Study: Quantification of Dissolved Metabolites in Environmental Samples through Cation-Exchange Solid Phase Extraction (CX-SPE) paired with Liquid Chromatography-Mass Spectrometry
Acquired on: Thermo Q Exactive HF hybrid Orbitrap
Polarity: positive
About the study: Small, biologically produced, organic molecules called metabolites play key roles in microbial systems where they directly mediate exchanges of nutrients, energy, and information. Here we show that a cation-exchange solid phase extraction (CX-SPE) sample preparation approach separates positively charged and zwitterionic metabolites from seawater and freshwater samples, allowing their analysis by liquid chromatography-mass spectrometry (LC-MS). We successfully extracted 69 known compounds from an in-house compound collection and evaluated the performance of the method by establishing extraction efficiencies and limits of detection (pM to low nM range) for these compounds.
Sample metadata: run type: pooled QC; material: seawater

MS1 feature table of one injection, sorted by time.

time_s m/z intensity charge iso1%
525 227.150 7.7e4 - -
525 107.061 7.5e4 - -
525 244.119 7.3e4 - -
525 217.108 7.1e4 - -
525 239.150 6.7e4 - -
525 119.049 6.6e4 - -
525 215.103 6.2e4 - -
526 165.055 1.2e5 - -
526 153.054 2.7e4 - -
526 407.050 2.6e4 - -
526 61.068 2.3e4 - -
527 503.124 1.2e5 1 34
527 561.082 4.5e4 1 44
527 188.128 3.6e4 - -
527 124.040 2.4e4 - -
527 621.037 2.2e4 - -
528 178.058 2.9e4 - -
529 117.103 2.3e5 - -
529 131.082 2.2e5 - -
529 138.103 2.0e5 - -
529 114.066 2.0e5 - -
529 163.098 1.9e5 - -
529 164.093 1.3e5 - -
529 76.076 1.0e5 - -
529 153.077 9.2e4 - -
529 204.124 8.5e4 - -
529 180.102 5.5e4 - -
529 139.018 3.5e4 - -
529 90.055 3.3e4 - -
530 88.113 1.1e5 - -
530 475.143 2.5e4 - -
530 214.126 2.2e4 - -
530 123.081 2.0e4 - -
531 333.169 1.3e5 - -
531 140.034 6.2e4 - -
531 505.120 5.5e4 - -
531 368.600 3.5e4 - -
531 505.221 2.6e4 - -
531 128.071 2.4e4 - -
531 313.143 2.3e4 - -
531 312.041 2.3e4 - -
531 427.558 2.1e4 - -
532 122.031 4.4e4 - -
532 77.043 3.5e4 - -
532 563.079 3.1e4 - -
532 186.222 2.0e4 - -
532 140.057 1.8e4 - -
532 159.030 2.1e4 - -
533 188.035 1.0e5 - -
533 74.024 3.8e4 - -
533 163.075 3.1e4 - -
533 97.065 2.2e4 - -
533 135.055 2.0e4 - -
534 149.027 1.2e5 - -
534 82.945 1.1e5 - -
534 315.158 5.0e4 - -
534 198.149 1.8e4 - -
535 130.086 9.7e4 - -
535 126.078 4.5e4 - -
536 118.117 4.7e4 - -
536 171.068 2.7e4 - -
536 377.141 2.0e4 - -
537 140.118 2.2e5 - -
537 177.114 2.2e5 - -
537 194.104 2.2e5 - -
537 175.098 2.1e5 - -
537 164.093 2.1e5 - -
537 183.124 2.1e5 - -
537 202.109 2.0e5 - -
537 141.077 2.0e5 - -
537 152.082 2.0e5 - -
537 165.077 2.0e5 - -
537 81.045 2.0e5 - -
537 124.100 1.9e5 - -
537 172.108 1.9e5 - -
537 197.103 1.9e5 - -
537 158.093 1.9e5 - -
537 217.120 1.8e5 - -
537 141.102 1.8e5 - -
537 204.124 1.8e5 - -
537 220.119 1.8e5 - -
537 127.098 1.8e5 - -
537 100.051 1.7e5 - -
537 139.087 1.6e5 - -
537 409.105 1.6e5 - -
537 206.103 1.6e5 - -
537 113.082 1.6e5 - -
537 170.129 1.6e5 - -
537 138.066 1.6e5 - -
537 195.124 1.6e5 - -
537 142.080 1.6e5 - -
537 155.129 1.6e5 - -
537 205.109 1.6e5 - -
537 143.082 1.5e5 - -
537 222.135 1.5e5 - -
537 207.124 1.5e5 - -
537 167.129 1.4e5 - -
537 182.129 1.4e5 - -
537 232.119 1.4e5 - -
537 153.077 1.4e5 - -
537 164.082 1.3e5 - -
537 108.056 1.3e5 - -
537 176.093 1.3e5 - -
537 143.118 1.3e5 - -
537 191.093 1.3e5 - -
537 183.088 1.3e5 - -
537 381.110 1.3e5 - -
537 180.113 1.2e5 - -
537 189.113 1.2e5 - -
537 134.071 1.2e5 - -
537 185.104 1.2e5 - -
537 216.124 1.2e5 - -
537 154.134 1.2e5 - -
537 218.103 1.2e5 - -
537 188.093 1.2e5 - -
537 195.088 1.2e5 - -
537 162.103 1.1e5 - -
537 141.066 1.1e5 - -
537 168.077 1.1e5 - -
537 89.035 1.1e5 - -
537 179.005 1.1e5 - -
537 187.098 1.0e5 - -
537 96.056 1.0e5 - -
537 247.130 1.0e5 - -
537 178.098 1.0e5 - -
537 155.118 1.0e5 - -
537 123.056 9.9e4 - -
537 164.118 9.7e4 - -
537 124.051 9.3e4 - -
537 230.140 9.2e4 - -
537 121.076 9.2e4 - -
537 233.114 9.1e4 - -
537 246.135 8.7e4 - -
537 141.113 8.4e4 - -
537 152.093 8.3e4 - -
537 150.066 8.1e4 - -
537 256.131 7.8e4 - -
537 169.097 7.8e4 - -
537 222.098 7.7e4 - -
537 191.054 7.7e4 - -
537 273.147 7.5e4 - -
537 135.067 7.3e4 - -
537 243.135 7.3e4 - -
537 351.991 6.8e4 - -
537 244.119 6.7e4 - -
537 239.149 6.0e4 - -
537 219.124 5.6e4 - -
537 241.119 5.6e4 - -
537 217.108 5.1e4 - -
537 302.138 4.1e4 - -
537 289.176 3.7e4 - -
538 152.045 7.8e4 - -
538 170.075 3.4e4 - -
538 91.042 2.3e4 - -
540 349.994 9.2e4 - -
540 343.006 4.2e4 - -
540 384.221 4.0e4 - -
540 133.062 3.4e4 - -
540 98.985 3.3e4 - -
540 714.028 2.8e4 - -
540 211.866 2.2e4 - -
540 217.089 2.0e4 - -
541 711.070 2.2e5 - -
541 717.061 1.1e5 - -
541 709.073 1.1e5 - -
541 338.050 1.0e5 - -
541 168.069 1.0e5 - -
541 340.047 8.3e4 - -
541 336.053 6.5e4 - -
541 720.019 6.1e4 - -
541 718.023 5.6e4 - -
541 719.058 5.4e4 - -
541 342.045 4.4e4 - -
541 446.054 4.2e4 - -
541 444.057 4.0e4 - -
541 179.041 3.8e4 - -
541 177.044 3.4e4 - -
541 345.003 3.4e4 - -
541 128.071 2.7e4 - -
541 186.076 2.7e4 - -
541 448.051 2.6e4 - -
541 391.053 2.6e4 - -
541 312.041 2.5e4 - -
541 393.051 2.5e4 - -
541 353.207 2.3e4 - -
542 257.152 1.2e5 - -
542 407.953 4.6e4 - -
542 521.217 3.2e4 - -
542 168.065 2.8e4 - -
542 180.160 2.4e4 - -
542 124.039 2.3e4 - -
542 467.909 2.2e4 - -
542 371.092 2.1e4 - -
542 229.199 2.1e4 - -
542 336.180 2.1e4 - -
543 211.105 1.5e5 - -
543 126.091 1.2e5 - -
543 105.045 9.8e4 - -
543 134.081 6.0e4 - -
543 409.950 4.4e4 - -
